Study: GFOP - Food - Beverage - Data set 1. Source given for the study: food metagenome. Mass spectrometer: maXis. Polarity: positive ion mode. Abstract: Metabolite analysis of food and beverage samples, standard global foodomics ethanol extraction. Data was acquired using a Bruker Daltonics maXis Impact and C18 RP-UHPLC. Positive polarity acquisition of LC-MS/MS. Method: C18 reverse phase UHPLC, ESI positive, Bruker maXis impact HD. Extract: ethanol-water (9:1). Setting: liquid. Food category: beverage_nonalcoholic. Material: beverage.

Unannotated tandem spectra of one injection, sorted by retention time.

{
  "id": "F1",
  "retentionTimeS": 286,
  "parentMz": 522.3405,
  "mzs": [70.0682,84.0473,86.0990,110.0726,130.0516,131.0536,147.0784,166.0622,178.1369,183.1514,184.1544,211.1458,223.1592,234.1266,243.1385,251.1532,252.1566,260.1641,261.1392,279.1497,308.1997,324.2323,346.2261,364.2376,365.2419,376.2044,421.2892,461.2940],
  "intensities": [5.55,10.60,15.09,10.46,57.37,5.65,49.66,21.68,7.89,33.94,6.67,46.39,27.12,28.91,5.90,100.00,17.90,24.43,6.56,6.14,8.25,14.92,5.79,82.57,20.46,27.47,11.93,10.14]
}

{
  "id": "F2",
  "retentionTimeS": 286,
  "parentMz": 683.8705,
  "mzs": [70.0670,86.0983,101.0733,120.0822,136.0797,165.0545,182.0840,183.1523,199.1837,227.1791,231.1711,293.1651,295.1695,307.1628,316.1798,371.1932,371.6955,403.1822,406.7136,407.2151,407.7130,480.2476,480.7478,536.7911,537.2919,585.3192,613.3174,614.3264],
  "intensities": [13.78,59.62,15.25,100.00,26.15,14.56,41.02,16.27,19.02,13.54,12.12,30.35,43.16,16.13,10.56,82.47,35.28,36.06,89.31,35.57,11.15,37.04,14.86,13.88,11.24,13.29,36.55,15.25]
}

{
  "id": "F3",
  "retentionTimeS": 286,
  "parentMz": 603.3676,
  "mzs": [86.0992,130.0507,147.0783,183.1495,211.1474,230.1445,234.1266,243.1386,251.1536,260.1638,261.1687,301.1699,324.2353,329.1646,331.1823,341.1665,349.1888,359.1737,364.2365,376.2047,377.1855,421.2828,442.2480,470.3011,472.2630,473.2612,490.2780,526.2986],
  "intensities": [13.72,43.97,100.00,26.68,35.77,12.89,26.81,7.90,12.95,41.77,10.69,11.05,9.39,14.56,8.67,12.54,19.13,23.71,9.86,11.17,24.60,9.21,20.14,12.00,27.22,13.37,15.92,8.38]
}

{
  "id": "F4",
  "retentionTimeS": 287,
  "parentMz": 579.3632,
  "mzs": [86.0978,110.0726,130.0513,147.0785,148.0824,183.1523,211.1485,223.1579,251.1546,260.1626,261.1671,279.1463,288.1729,324.2335,347.1874,348.1683,365.1985,366.2009,392.2380,393.2390,393.7449,450.2876,461.2884,470.2998,478.2839,479.2846,489.2909,575.3400],
  "intensities": [13.94,32.91,54.98,98.24,8.61,26.07,26.29,14.11,12.30,29.69,7.27,7.31,7.53,10.24,23.02,6.97,100.00,17.21,7.14,25.51,9.08,15.15,8.00,9.64,51.17,18.63,6.32,13.64]
}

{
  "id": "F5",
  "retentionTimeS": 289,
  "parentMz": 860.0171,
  "mzs": [169.1361,197.1312,211.1475,212.1058,230.1170,231.1738,240.1008,258.1124,310.2168,338.1404,355.1665,409.2147,437.2106,441.3145,454.2356,559.3371,567.3224,615.8816,616.3808,672.4233,730.9636,731.4655,731.9645,744.4337,850.5111,851.0128,851.5117,860.0169],
  "intensities": [50.39,35.77,20.81,18.19,52.15,30.69,27.88,71.73,22.16,20.68,16.75,17.14,32.84,31.49,21.73,18.47,22.09,36.28,19.29,16.32,45.51,37.70,18.93,17.61,38.13,36.28,20.10,100.00]
}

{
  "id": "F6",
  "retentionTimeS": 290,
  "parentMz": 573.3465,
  "mzs": [70.0675,86.0987,118.0891,129.0684,167.0819,169.1353,183.1525,185.0947,195.0804,197.1313,212.1064,213.0883,230.1165,231.1738,240.1001,241.0845,258.1094,310.2154,338.1422,388.7481,409.2143,436.2242,437.2108,454.2400,496.8124,510.8100,511.3130,517.2980],
  "intensities": [20.29,46.29,17.14,21.59,17.55,100.00,23.06,10.96,30.71,46.80,36.89,15.93,65.77,55.57,40.62,17.87,44.38,13.21,19.08,13.78,19.45,14.10,14.42,15.31,15.72,22.96,16.66,13.00]
}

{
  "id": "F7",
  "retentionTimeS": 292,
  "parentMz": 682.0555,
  "mzs": [70.0682,86.0984,136.0780,159.0948,169.1363,183.1516,188.0738,205.1011,211.1480,231.1740,259.1121,276.1033,280.1210,289.1226,292.1339,307.1337,342.1497,370.1455,372.1619,377.1877,400.1552,418.1665,499.1907,511.1864,529.2001,547.2091,587.3276,623.3498],
  "intensities": [33.50,93.46,31.40,25.22,25.76,60.94,66.16,68.16,37.33,100.00,40.80,29.81,57.57,36.69,96.88,26.25,39.48,58.94,39.62,42.55,49.58,28.12,68.75,33.91,57.81,36.99,26.81,33.98]
}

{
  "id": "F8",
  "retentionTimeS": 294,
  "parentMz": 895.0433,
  "mzs": [154.0892,169.1369,171.1163,197.1319,199.1111,227.1065,230.1185,283.1346,296.2019,300.1610,301.1651,311.1287,326.1766,328.1569,331.1670,395.2724,441.3152,455.2740,475.2302,583.3361,584.3350,626.3611,707.4217,708.4250,725.4312,726.4352,730.9708,895.0446],
  "intensities": [45.21,30.71,87.79,42.97,28.15,78.71,47.41,22.44,44.87,100.00,19.95,27.20,45.46,98.14,41.92,20.20,19.15,19.15,73.24,72.90,30.79,39.75,28.44,19.97,74.71,46.80,19.15,96.58]
}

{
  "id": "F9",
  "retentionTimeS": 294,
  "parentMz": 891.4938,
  "mzs": [154.0880,169.1373,171.1160,197.1312,199.1119,227.1070,230.1166,231.1751,249.1320,283.1330,296.2041,300.1602,326.1781,328.1575,331.1671,395.2720,455.2731,475.2318,476.2331,527.2934,583.3358,584.3381,626.3635,707.4205,708.4179,725.4319,726.4352,809.4315],
  "intensities": [24.30,18.48,41.94,28.98,20.20,57.76,30.83,14.09,14.75,13.78,35.62,48.95,38.01,53.96,34.20,31.15,19.98,67.53,16.94,16.59,64.75,25.24,30.32,32.76,20.23,100.00,36.72,14.29]
}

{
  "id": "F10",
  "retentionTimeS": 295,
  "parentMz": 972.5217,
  "mzs": [199.1124,227.1063,228.1089,249.1311,296.2017,298.1773,326.1771,338.1372,342.1909,395.2682,439.1893,455.2772,472.2993,475.2310,476.2330,583.3328,584.3398,603.2932,604.3015,635.3148,734.3840,735.4007,833.4571,834.4476,869.4751,870.4780,887.4830,888.4874],
  "intensities": [10.71,47.53,9.20,8.95,9.30,6.91,49.71,8.56,8.42,12.16,12.61,9.55,9.12,100.00,27.25,65.38,21.57,7.12,6.38,9.23,13.82,6.62,21.70,9.90,26.78,11.70,14.31,7.97]
}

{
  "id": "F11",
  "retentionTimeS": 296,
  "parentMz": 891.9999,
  "mzs": [169.1354,171.1154,197.1336,199.1124,227.1064,230.1174,245.1186,249.1313,296.2019,298.1812,300.1620,326.1764,328.1587,331.1685,395.2732,430.2399,455.2748,475.2305,476.2383,496.3224,527.2997,583.3355,584.3435,626.3630,707.4241,708.4153,725.4326,726.4356],
  "intensities": [22.73,46.61,43.46,22.03,51.66,31.23,22.64,19.81,34.06,20.12,53.03,43.68,43.60,38.18,34.96,17.91,22.34,79.88,16.37,23.34,20.81,99.56,32.98,40.62,37.50,18.66,100.00,41.77]
}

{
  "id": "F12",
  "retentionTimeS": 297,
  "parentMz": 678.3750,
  "mzs": [70.0697,120.0846,166.0895,199.1131,211.1468,217.1369,227.1067,228.1072,245.1345,260.1651,265.1587,266.1636,298.1749,326.1782,327.1782,359.7123,360.2115,433.2453,434.2239,451.2561,473.2535,491.2619,522.3337,546.2984,550.3248,593.3717,621.3635,622.3657],
  "intensities": [7.81,14.99,27.93,43.65,13.68,15.49,100.00,19.06,12.68,7.43,17.18,7.56,9.18,36.91,7.75,14.55,10.37,7.87,8.62,8.87,8.93,27.61,16.17,9.31,18.55,11.74,73.88,19.42]
}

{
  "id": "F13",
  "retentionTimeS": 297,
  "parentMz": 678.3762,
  "mzs": [70.0682,120.0831,130.0518,136.0803,166.0903,199.1133,201.1299,217.1395,227.1070,228.1126,245.1338,259.1542,265.1593,287.1560,311.1897,326.1849,359.7154,360.2081,434.2243,471.2416,481.7719,491.2622,522.3373,546.2963,550.3212,593.3790,621.3660,622.3676],
  "intensities": [9.55,10.54,8.50,8.37,21.61,32.81,11.33,12.45,100.00,11.66,14.82,9.69,32.20,9.69,8.89,24.38,8.96,8.30,10.54,8.70,11.93,23.72,12.98,10.41,15.15,16.33,62.30,20.75]
}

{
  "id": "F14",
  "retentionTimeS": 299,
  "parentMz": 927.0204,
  "mzs": [199.1115,227.1078,249.1299,282.1513,296.1990,326.1786,327.1804,341.1890,342.1925,383.2015,384.2022,395.2717,401.2130,455.2745,472.3047,475.2338,476.2351,477.2355,496.3276,579.3233,580.3288,583.3373,584.3348,678.4000,679.4036,777.4684,778.4720,795.4774],
  "intensities": [12.56,55.57,11.34,22.88,9.07,51.22,9.75,9.73,12.62,47.61,9.60,11.55,10.08,16.30,11.27,100.00,26.56,10.74,8.11,19.17,9.20,79.59,22.51,35.30,14.83,70.80,34.52,21.04]
}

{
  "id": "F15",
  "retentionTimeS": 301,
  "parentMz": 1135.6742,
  "mzs": [230.1445,231.1752,248.1557,258.1122,305.1932,307.2104,317.1913,335.2054,353.2215,371.2271,421.1819,441.3179,498.2715,626.3306,725.3704,737.3682,755.3770,756.3886,1093.1511,1094.6906,1108.1573,1108.6597,1109.1642,1109.6625,1126.1704,1126.6652,1127.1698,1135.6716],
  "intensities": [30.83,35.96,30.22,26.39,44.65,64.79,53.81,76.61,32.18,31.32,26.81,75.68,30.22,49.63,63.57,37.50,100.00,38.99,40.94,28.88,89.65,79.93,63.82,60.06,43.36,43.09,26.05,52.59]
}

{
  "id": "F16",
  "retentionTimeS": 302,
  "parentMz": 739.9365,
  "mzs": [86.0994,159.0955,183.1555,188.0761,205.1024,211.1496,216.1042,234.1296,242.1571,292.1379,293.1416,329.1708,359.1807,377.1920,399.2433,402.1893,420.2001,421.2889,442.2571,452.2973,454.2609,472.2705,490.2801,652.4004,682.4092,700.4268,713.4180,736.4379],
  "intensities": [13.79,17.55,16.89,41.82,54.64,34.79,13.37,20.51,20.09,100.00,17.87,13.32,24.78,20.85,11.87,19.03,24.55,11.25,16.98,14.18,12.45,30.79,16.37,17.14,25.56,21.07,13.13,12.87]
}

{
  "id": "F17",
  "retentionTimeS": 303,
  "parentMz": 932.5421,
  "mzs": [120.0843,169.1375,183.1528,197.1351,211.1492,220.0673,231.1772,244.1363,251.0677,324.2369,331.1057,341.1906,342.1925,349.1122,367.2437,419.2018,437.2133,441.3167,446.1688,447.1963,517.2417,545.2381,546.2464,563.2502,658.3255,715.3468,730.9741,821.4266],
  "intensities": [9.97,14.29,18.48,9.72,20.58,14.75,43.46,26.51,11.61,15.15,24.87,100.00,18.88,18.84,11.56,11.36,15.20,29.10,18.74,15.20,19.73,31.25,11.36,8.67,13.26,11.51,10.22,9.12]
}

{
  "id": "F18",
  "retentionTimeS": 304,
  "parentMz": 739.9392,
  "mzs": [86.1004,159.0963,183.1554,188.0773,205.1035,211.1508,216.1045,234.1311,242.1577,251.1584,292.1380,293.1408,324.2375,329.1734,359.1840,377.1947,399.2449,402.1899,420.2002,421.2957,442.2610,452.3024,472.2695,490.2815,652.4060,682.4141,683.4216,700.4250],
  "intensities": [13.85,22.71,16.54,51.03,62.01,31.23,14.43,26.81,24.84,13.02,100.00,14.73,16.52,17.05,27.00,13.11,12.85,28.17,18.36,19.78,23.02,15.99,36.13,22.60,14.48,25.68,13.27,18.82]
}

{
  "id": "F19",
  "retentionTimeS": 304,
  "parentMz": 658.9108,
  "mzs": [86.1005,159.0964,166.0661,183.1556,188.0767,205.1030,211.1507,216.1053,223.1603,234.1311,242.1569,251.1587,292.1389,308.2073,324.2389,336.2262,336.7293,364.2461,365.2469,376.2094,402.1897,420.2008,421.2945,452.3024,534.3839,546.3942,574.3898,575.3890],
  "intensities": [13.20,27.69,14.23,24.62,74.41,56.84,39.50,12.87,15.47,19.43,16.82,95.31,77.73,12.04,31.67,21.36,11.02,100.00,20.47,32.01,18.52,14.73,21.24,12.59,14.66,12.19,65.58,20.06]
}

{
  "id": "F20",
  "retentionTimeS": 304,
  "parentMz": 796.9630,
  "mzs": [159.0966,183.1543,188.0768,205.1034,206.1072,211.1508,216.1041,242.1573,292.1372,293.1436,336.1649,402.1902,420.2020,447.2617,452.3020,473.2303,488.8034,491.2428,556.3072,586.3140,587.3197,604.3267,743.4304,744.4370,766.4449,769.9450,770.4479,770.9519],
  "intensities": [19.21,11.68,40.60,62.65,11.80,30.08,14.93,14.75,100.00,16.30,20.40,28.32,39.75,17.60,22.89,26.37,11.47,15.75,16.69,25.37,12.84,17.93,28.22,19.60,11.68,20.48,16.21,12.68]
}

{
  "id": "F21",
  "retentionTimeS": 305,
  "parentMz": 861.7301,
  "mzs": [103.0584,104.0579,120.0847,147.0823,211.1511,223.1615,230.1518,234.1328,244.1378,245.1372,251.1595,278.1519,296.1705,329.1704,341.1931,342.1944,359.1854,363.1856,364.2463,367.2474,377.1917,377.2260,395.2437,472.2766,488.2674,490.2805,526.2849,673.3612],
  "intensities": [3.48,4.69,12.90,5.03,5.08,4.35,6.45,6.48,42.31,5.08,6.74,5.61,4.06,6.71,100.00,22.49,7.79,3.90,4.48,6.48,5.48,6.16,10.00,4.95,4.42,4.14,5.84,6.45]
}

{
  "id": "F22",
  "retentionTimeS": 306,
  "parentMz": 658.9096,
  "mzs": [86.0993,159.0964,166.0662,183.1550,188.0764,205.1034,211.1505,223.1624,234.1300,242.1570,251.1581,252.1619,292.1371,308.2070,324.2391,336.2250,364.2455,365.2478,376.2095,392.7686,402.1882,420.2007,421.2929,452.2997,461.3003,534.3809,574.3891,575.3890],
  "intensities": [16.75,18.42,17.14,26.51,80.57,63.53,49.85,16.21,15.64,13.98,100.00,15.70,61.77,11.89,20.80,17.93,95.85,13.71,27.44,9.58,16.24,10.88,24.35,10.61,11.34,12.19,50.34,18.20]
}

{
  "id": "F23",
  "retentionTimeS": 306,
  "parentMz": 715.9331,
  "mzs": [86.0997,110.0747,159.0970,183.1556,188.0766,205.1035,211.1493,227.1098,242.1569,251.1579,292.1376,293.1423,324.2385,347.1954,365.2042,366.2065,393.2494,393.7520,402.1912,420.1991,449.7916,450.2974,452.3000,478.2910,479.2956,688.4351,689.4413,691.4173],
  "intensities": [12.89,15.41,14.33,18.79,48.32,63.77,18.96,13.50,14.87,14.98,77.39,12.96,17.49,19.51,100.00,18.24,42.21,13.96,28.00,16.44,11.19,12.07,12.09,74.12,23.72,62.65,19.70,14.43]
}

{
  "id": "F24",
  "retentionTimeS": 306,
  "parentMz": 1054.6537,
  "mzs": [136.0805,181.1039,199.1866,227.1829,231.1751,258.1172,292.1380,341.1906,390.2516,405.2254,407.2777,421.1833,441.3209,442.3216,518.3152,519.3179,534.2687,619.3626,647.3616,648.3624,843.4883,939.0646,939.5700,940.0636,956.5655,995.6056,996.1065,1054.6545],
  "intensities": [29.44,14.62,29.30,56.25,24.49,23.99,43.41,21.23,21.84,14.42,15.62,51.56,37.82,12.87,27.15,12.37,24.08,18.77,68.60,25.59,13.72,19.89,23.84,12.57,17.53,16.13,14.98,100.00]
}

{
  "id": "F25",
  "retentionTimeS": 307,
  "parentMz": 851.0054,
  "mzs": [86.0992,169.1369,183.1521,197.1310,211.1476,231.1744,324.2352,338.1408,339.1444,341.1899,409.2158,410.2190,437.2114,438.2139,441.3151,442.3194,550.2986,551.3026,607.3209,615.8801,630.8524,679.3795,679.8820,683.4070,711.4091,730.9689,735.9196,736.4253],
  "intensities": [15.70,60.21,23.40,13.40,33.52,59.72,16.76,59.52,11.74,10.10,51.71,12.67,100.00,22.44,39.79,9.30,37.06,9.32,19.27,8.80,12.82,10.01,9.02,9.82,9.89,9.17,12.46,13.15]
}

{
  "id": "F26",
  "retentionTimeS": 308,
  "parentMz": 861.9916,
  "mzs": [86.0983,169.1363,183.1531,197.1323,211.1496,231.1745,244.1326,324.2350,338.1407,341.1872,342.1932,409.2165,437.2109,438.2152,441.3161,442.3171,550.2982,551.3001,607.3220,630.8489,631.3499,735.9177,736.4188,742.4606,792.4695,812.4567,812.9606,861.9965],
  "intensities": [3.59,13.68,5.87,3.73,8.05,17.46,5.00,5.00,12.77,15.20,2.95,14.33,25.46,6.26,11.49,2.89,9.56,3.96,5.19,4.01,3.00,3.29,3.49,3.18,2.99,3.32,3.52,100.00]
}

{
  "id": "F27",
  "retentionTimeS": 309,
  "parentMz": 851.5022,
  "mzs": [70.0677,86.0983,169.1356,183.1519,197.1307,211.1465,231.1728,232.1759,310.2167,324.2322,338.1393,339.1435,341.1860,409.2136,410.2166,437.2089,438.2116,441.3120,442.3170,510.8090,550.2930,551.2978,607.3186,615.8793,630.8494,679.3767,711.4039,735.9179],
  "intensities": [10.71,24.10,73.49,27.88,19.08,36.77,57.71,10.14,10.08,19.69,65.72,11.48,14.32,71.19,14.64,100.00,25.46,41.58,8.55,10.23,36.50,10.41,17.55,8.94,13.65,11.52,10.10,10.27]
}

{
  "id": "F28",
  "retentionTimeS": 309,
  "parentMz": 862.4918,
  "mzs": [86.0994,120.0828,169.1366,183.1504,197.1323,211.1458,231.1738,244.1304,245.1346,324.2326,338.1373,341.1860,342.1876,367.2431,395.2275,409.2152,437.2099,438.2106,441.3152,550.2936,551.3018,607.3165,679.8760,735.9160,741.9471,742.4543,812.4534,862.4924],
  "intensities": [6.90,5.16,12.06,5.24,4.10,8.33,13.94,11.25,3.68,3.81,15.40,31.23,4.49,4.27,3.92,11.68,21.38,6.82,12.04,11.03,3.31,5.31,4.16,3.43,3.54,4.50,4.26,100.00]
}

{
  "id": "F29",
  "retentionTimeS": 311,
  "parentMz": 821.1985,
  "mzs": [120.0832,147.0790,166.0632,203.0519,213.1262,223.1559,227.1042,234.1265,235.1243,244.1314,245.1322,251.1540,252.1538,296.1601,324.2345,341.1867,342.1875,364.2375,365.2404,376.2096,377.2158,395.2281,488.2506,526.2820],
  "intensities": [20.48,11.05,13.20,5.97,4.71,11.46,4.54,11.46,5.08,45.31,8.84,43.16,5.08,9.25,6.81,100.00,19.52,39.77,7.28,4.71,5.19,9.01,5.19,7.94]
}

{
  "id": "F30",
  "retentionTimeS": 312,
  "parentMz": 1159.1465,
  "mzs": [199.1053,227.1039,228.1046,244.1330,249.1278,298.1761,308.1995,326.1761,327.1758,341.1860,342.1831,455.2717,475.2302,476.2271,477.2297,583.3312,584.3379,603.2830,638.3608,809.4384,865.4791,866.5008,908.4968,1032.6124,1033.6239,1057.5516,1058.5529,1059.5485],
  "intensities": [9.99,35.89,8.65,8.94,16.19,9.43,10.41,25.83,9.08,34.20,19.21,10.21,100.00,19.49,7.95,36.87,20.20,14.64,10.41,8.37,12.38,9.57,11.47,21.25,10.70,38.57,33.50,9.15]
}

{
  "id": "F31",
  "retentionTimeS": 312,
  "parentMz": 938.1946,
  "mzs": [130.0887,169.1346,199.1108,225.1606,227.1048,243.1724,249.1330,296.2026,326.1756,340.1670,341.1844,342.1851,395.2631,425.2494,453.2484,455.2694,472.3017,475.2248,476.2332,555.3405,583.3322,584.3295,638.3603,639.3637,705.4035,706.4067,723.4104,724.4078],
  "intensities": [15.71,15.47,27.20,15.03,65.09,19.25,15.47,22.55,43.16,27.64,51.32,36.96,13.54,14.16,39.06,34.40,18.44,98.88,20.50,14.40,100.00,39.31,32.67,14.10,36.57,16.46,50.24,19.87]
}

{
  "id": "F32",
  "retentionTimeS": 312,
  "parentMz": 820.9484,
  "mzs": [110.0738,120.0825,147.0779,166.0616,183.1496,223.1573,227.0974,234.1246,235.1239,244.1321,245.1158,251.1523,252.1551,279.1516,296.1631,324.2281,341.1854,342.1895,364.2386,365.2562,367.2386,395.2334,526.2752],
  "intensities": [6.05,11.82,12.92,12.23,10.38,11.89,5.50,18.84,6.26,51.61,6.26,52.15,12.37,5.57,7.70,6.74,100.00,18.63,46.26,8.52,6.19,12.03,9.07]
}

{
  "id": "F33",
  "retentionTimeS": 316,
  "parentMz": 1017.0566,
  "mzs": [173.1281,197.1314,199.1094,201.1252,227.1062,249.1254,296.2002,300.1956,326.1770,341.1833,342.1825,395.2687,409.2446,427.2783,455.2692,463.2572,475.2260,476.2342,537.3063,555.3413,583.3305,584.3320,585.3318,638.3536,809.4218,908.4981,988.0369,988.5296],
  "intensities": [17.66,20.73,30.69,39.67,77.05,28.42,18.74,66.60,37.26,16.46,31.84,20.58,23.65,15.60,33.47,16.96,100.00,19.09,20.23,14.95,92.24,24.22,15.81,40.67,22.08,18.59,16.96,25.63]
}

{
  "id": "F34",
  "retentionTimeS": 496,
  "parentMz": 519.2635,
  "mzs": [251.0452,307.1108,363.1709,519.2632],
  "intensities": [6.96,8.16,13.11,100.00]
}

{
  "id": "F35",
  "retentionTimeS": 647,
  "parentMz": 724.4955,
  "mzs": [108.0854,117.0906,137.1033,157.1204,175.1328,190.9016,233.1768,380.7473,389.2562,438.2895,467.3108,496.3295,496.8322,525.3407,525.8552,551.3335,552.3307,554.3788,554.8723,563.3814,583.3929,607.3940,612.9215,663.4557,670.4579,679.4622,699.4830,724.4979],
  "intensities": [13.37,26.64,16.26,12.24,21.23,12.34,16.55,11.03,14.21,21.70,28.51,17.48,13.65,15.99,15.71,11.50,15.62,12.81,14.30,14.21,17.39,20.75,21.51,11.97,11.13,16.26,12.62,100.00]
}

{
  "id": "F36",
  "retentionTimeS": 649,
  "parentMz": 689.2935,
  "mzs": [190.9023,271.1920,299.2203,411.3492,433.3283,521.3828,522.3841,523.3882],
  "intensities": [13.22,3.57,3.73,10.66,4.11,100.00,28.10,3.16]
}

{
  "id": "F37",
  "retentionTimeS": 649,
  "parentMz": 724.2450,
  "mzs": [117.0908,137.1067,175.1343,186.1250,380.2459,409.2707,409.7657,438.2879,438.8084,447.2958,467.3034,495.2699,496.3321,505.3313,525.3510,525.8497,554.3729,583.3940,583.8897,612.4149,612.9157,621.4181,641.4330,663.4619,670.9590,679.4639,699.4744,724.2468],
  "intensities": [18.73,8.66,13.66,8.29,15.43,11.65,8.42,12.38,8.11,8.60,19.38,9.57,19.93,8.91,8.78,10.42,17.69,8.48,11.65,12.87,10.55,11.77,21.03,11.16,7.75,11.95,9.33,100.00]
}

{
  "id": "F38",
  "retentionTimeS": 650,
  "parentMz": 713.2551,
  "mzs": [108.0862,115.0775,117.0911,137.1063,157.1213,166.1288,175.1324,186.1234,195.1467,215.1473,224.1697,233.1744,273.1834,313.1982,380.2506,389.2513,409.2652,438.2914,447.2936,467.3122,496.3311,505.3382,525.3515,554.3743,563.3743,612.4138,621.4217,679.4633],
  "intensities": [70.51,33.23,100.00,59.96,34.62,37.89,89.65,22.83,25.66,31.91,27.17,56.05,23.90,29.20,25.34,22.69,26.22,28.49,40.92,29.52,46.73,24.40,33.79,32.03,27.69,23.45,33.54,31.20]
}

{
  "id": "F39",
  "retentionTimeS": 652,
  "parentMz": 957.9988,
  "mzs": [99.0809,117.0911,175.1326,215.1471,233.1758,380.2464,409.2700,438.2862,438.7867,467.3124,467.8094,496.3278,496.8362,525.3491,525.8549,554.3705,554.8730,583.3961,583.8900,612.4129,641.4416,641.9373,670.4620,670.9540,679.4644,795.5408,911.6317,957.9979],
  "intensities": [6.95,17.32,15.38,6.58,6.74,6.36,10.59,14.88,7.24,6.11,6.27,13.38,8.65,11.53,10.43,7.99,8.99,11.40,12.09,9.68,7.02,10.84,6.27,7.08,6.83,6.11,6.23,100.00]
}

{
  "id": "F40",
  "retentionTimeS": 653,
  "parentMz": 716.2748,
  "mzs": [108.0862,117.0912,137.1066,166.1271,175.1329,186.1247,233.1755,380.2473,389.2527,409.2670,435.2898,438.2896,438.7924,447.2950,467.3080,467.8131,487.3259,496.3320,496.8305,505.3369,525.3503,547.3960,548.3998,554.3737,563.3765,583.3936,612.4174,612.9158],
  "intensities": [33.23,58.45,26.27,21.84,44.75,28.49,32.89,33.94,26.12,46.12,22.78,49.19,21.69,39.14,49.95,21.59,25.56,41.26,29.05,29.81,33.33,100.00,25.00,46.02,28.27,25.90,39.23,22.40]
}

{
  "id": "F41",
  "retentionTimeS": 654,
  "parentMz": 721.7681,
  "mzs": [117.0924,175.1339,351.2235,380.2454,396.9258,409.2689,415.9415,429.2806,435.2851,438.2898,447.2953,454.9672,467.3070,467.8056,473.9810,474.3164,493.3268,493.6649,496.3267,505.3334,525.3494,525.8531,554.3667,554.8763,583.3922,612.4163,612.9170,641.4305],
  "intensities": [91.26,42.36,58.50,100.00,54.79,74.61,76.12,45.39,56.49,99.66,68.55,75.15,58.50,48.90,68.55,74.46,73.78,54.98,86.38,41.67,71.92,56.79,66.21,53.61,68.55,71.92,47.90,68.90]
}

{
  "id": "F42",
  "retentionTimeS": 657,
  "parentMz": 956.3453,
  "mzs": [115.0746,117.0911,157.1234,175.1327,186.1241,233.1756,273.1865,351.2240,409.2651,438.2869,438.7910,467.3051,467.8046,496.3331,496.8344,525.3470,525.8537,554.3777,583.3951,583.8939,612.4131,612.9181,641.4333,641.9463,670.9579,699.4802,728.4986,853.5867],
  "intensities": [33.08,93.99,71.88,59.42,36.89,44.07,35.42,30.30,49.63,65.14,37.33,75.54,53.42,75.98,53.86,100.00,48.75,51.95,62.94,44.80,54.15,33.08,59.13,51.22,34.25,38.94,36.60,37.77]
}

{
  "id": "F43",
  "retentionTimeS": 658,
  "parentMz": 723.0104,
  "mzs": [99.0810,117.0910,175.1335,380.2441,380.7523,389.2521,409.2681,409.7652,416.2779,438.2876,447.2917,454.9740,467.3110,467.8134,496.3275,496.8371,497.3351,505.3369,525.3504,525.8567,554.3677,554.8730,583.3947,584.3995,612.4156,621.4194,641.4404,670.4566],
  "intensities": [33.81,79.15,68.51,37.23,36.87,39.21,93.90,35.08,34.89,99.27,37.77,38.67,59.38,49.63,97.85,34.52,41.36,36.69,100.00,49.83,56.64,53.96,63.33,42.80,64.94,50.00,56.84,61.33]
}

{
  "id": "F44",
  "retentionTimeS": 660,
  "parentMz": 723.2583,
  "mzs": [117.0914,175.1350,380.2450,380.7517,389.2536,409.2672,409.7733,438.2874,438.7903,447.2920,467.3100,467.8108,496.3307,496.8355,505.3329,525.3526,525.8497,554.3735,554.8731,583.3963,583.8941,612.4148,612.9152,621.4228,641.4311,641.9288,670.4561,679.4591],
  "intensities": [61.77,30.25,31.35,36.52,51.07,72.56,34.01,70.21,50.00,32.45,100.00,51.56,66.75,41.85,30.71,76.81,41.06,63.48,32.13,65.53,49.68,64.75,30.71,34.79,53.12,48.75,59.72,43.41]
}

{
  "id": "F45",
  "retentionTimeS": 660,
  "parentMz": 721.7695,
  "mzs": [117.0902,175.1324,351.2233,371.2440,380.2467,389.2539,409.2667,409.7682,415.9425,435.2908,438.2873,447.2921,454.9678,467.3111,473.9819,493.3315,493.6633,496.3302,496.8307,505.3299,525.3497,554.3705,583.3917,583.8989,612.4213,641.9442,670.4579,670.9617],
  "intensities": [53.71,71.34,56.84,62.06,66.99,52.15,92.82,54.74,58.79,60.74,86.33,66.21,68.85,89.16,73.14,61.04,60.89,76.90,62.84,50.44,88.67,90.72,100.00,53.71,54.25,50.73,48.90,54.10]
}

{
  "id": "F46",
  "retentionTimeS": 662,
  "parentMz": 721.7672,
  "mzs": [117.0907,380.2460,389.2500,409.2658,409.7726,415.9398,435.2847,438.2854,438.7903,447.2935,467.3092,467.8115,473.9830,487.3259,493.3319,496.3289,513.0084,525.3489,554.3746,554.8730,583.3915,583.8948,612.4124,612.9133,641.4329,641.9382,670.4517,699.4741],
  "intensities": [40.43,83.74,39.87,78.32,37.30,43.77,47.00,79.83,39.97,49.76,54.25,41.02,48.90,38.62,52.15,78.61,40.53,69.82,56.49,53.08,100.00,50.15,52.64,47.85,43.09,43.09,40.33,42.72]
}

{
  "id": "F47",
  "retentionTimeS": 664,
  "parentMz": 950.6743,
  "mzs": [99.0819,115.0753,117.0915,157.1215,175.1346,186.1244,215.1453,233.1744,380.2447,409.2662,438.2875,467.3102,496.3303,496.8301,525.3528,525.8538,554.3726,554.8750,563.3785,583.3907,583.8949,612.4119,612.9167,641.4326,641.9357,670.4547,737.5016,853.5832],
  "intensities": [51.07,65.28,92.19,55.27,95.70,71.14,49.68,66.85,54.88,83.45,99.37,89.11,79.93,43.60,100.00,55.22,80.42,56.01,51.42,73.58,51.46,66.80,48.44,72.61,48.93,67.29,47.61,43.68]
}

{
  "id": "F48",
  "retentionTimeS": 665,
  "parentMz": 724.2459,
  "mzs": [371.2393,380.2453,389.2489,409.2657,409.7667,438.2884,438.7917,447.2914,467.3106,467.8112,496.3310,496.8288,505.3339,525.3543,525.8556,554.3788,554.8734,583.3894,612.4178,612.9143,641.4309,641.9395,670.4571,670.9547,679.4608,699.4721,699.9828,724.2470],
  "intensities": [5.33,8.60,4.87,10.44,5.40,11.91,7.51,6.73,9.03,5.95,12.08,5.16,5.69,8.29,6.12,12.90,6.67,13.24,8.36,4.82,9.56,6.36,7.35,5.33,6.26,5.16,4.70,100.00]
}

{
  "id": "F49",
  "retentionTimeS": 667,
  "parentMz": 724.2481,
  "mzs": [117.0885,186.1269,380.2458,409.2654,435.2908,438.2883,438.7904,447.2937,467.3145,467.8123,496.3296,505.3329,525.3486,525.8523,554.3726,554.8776,583.3885,583.8925,584.3962,612.4149,612.9153,641.4334,641.9357,670.4567,679.4658,699.4810,700.4772,724.2457],
  "intensities": [6.29,6.04,8.08,8.25,7.03,12.85,8.25,7.21,11.91,8.75,11.29,5.45,13.55,7.44,13.68,7.57,12.95,6.21,7.14,11.15,7.40,10.68,6.77,9.11,7.14,6.67,6.02,100.00]
}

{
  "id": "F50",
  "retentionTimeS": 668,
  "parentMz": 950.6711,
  "mzs": [99.0810,115.0754,117.0919,157.1221,175.1327,186.1238,233.1747,409.2676,438.2887,447.2921,467.3083,467.8102,496.3304,496.8339,525.3527,525.8514,554.3716,554.8735,583.3928,583.8954,612.4161,612.9167,641.4323,641.9357,670.4543,679.4625,699.9760,911.6299],
  "intensities": [43.21,43.63,89.99,66.06,84.23,79.98,59.03,67.43,99.17,53.52,80.57,63.23,72.17,47.85,100.00,48.95,91.06,45.73,86.57,51.46,61.62,42.31,72.56,46.41,66.26,41.92,42.38,46.41]
}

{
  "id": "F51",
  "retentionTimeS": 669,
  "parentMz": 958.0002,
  "mzs": [117.0913,175.1327,409.2623,409.7701,438.2861,438.7895,447.2943,467.3093,467.8107,496.3300,496.8296,525.3510,554.3729,554.8727,583.3920,583.8880,612.4130,612.9156,641.4337,641.9349,670.4550,699.4778,699.9798,728.5000,728.9936,853.5865,911.6346,957.9990],
  "intensities": [12.40,6.96,5.69,4.31,7.64,5.21,6.01,11.45,6.18,12.04,5.74,8.77,15.55,6.74,9.90,5.12,8.47,7.18,8.83,8.14,6.92,5.60,5.16,4.90,4.31,5.06,5.60,100.00]
}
